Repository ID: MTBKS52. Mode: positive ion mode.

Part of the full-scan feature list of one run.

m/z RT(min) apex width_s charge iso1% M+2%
496.477 15.81 3.3e1 7 - - -
223.993 15.81 3.0e1 3 - - -
341.268 15.81 1.2e1 4 - - -
616.571 15.82 3.9e1 5 - - -
574.536 15.82 3.9e1 7 - - -
644.584 15.82 3.3e1 3 - - -
607.591 15.82 3.2e1 4 - - -
523.503 15.82 2.2e1 6 - - -
684.634 15.82 2.1e1 8 - - -
482.460 15.82 2.1e1 5 - - -
624.629 15.83 4.2e1 10 - - -
339.344 15.83 3.5e1 3 - - -
553.543 15.83 3.2e1 6 - - -
186.980 15.83 2.9e1 20 - - -
927.250 15.83 2.3e1 3 - - -
525.521 15.83 1.9e1 4 - - -
679.653 15.83 1.7e1 5 - - -
171.148 15.83 1.3e1 4 - - -
124.086 15.83 8.1e0 4 - - -
526.525 15.84 4.5e1 11 - - -
534.498 15.84 3.7e1 15 - - -
609.595 15.84 3.5e1 4 - - -
100.013 15.84 2.9e1 12 - - -
688.663 15.84 2.8e1 10 - - -
547.493 15.84 2.5e1 2 - - -
677.668 15.84 1.5e1 3 - - -
582.588 15.85 5.3e1 7 - - -
223.989 15.85 4.1e1 7 - - -
588.551 15.85 3.6e1 4 - - -
603.550 15.85 3.2e1 8 - - -
508.487 15.85 2.9e1 6 - - -
700.656 15.85 2.8e1 10 - - -
556.567 15.85 2.6e1 6 - - -
635.633 15.85 2.4e1 3 - - -
704.695 15.85 2.0e1 7 - - -
101.012 15.85 1.5e1 5 - - -
114.017 15.85 1.3e1 6 - - -
686.494 15.85 8.7e0 5 - - -
568.569 15.86 5.6e1 11 - - -
522.504 15.86 3.8e1 10 - - -
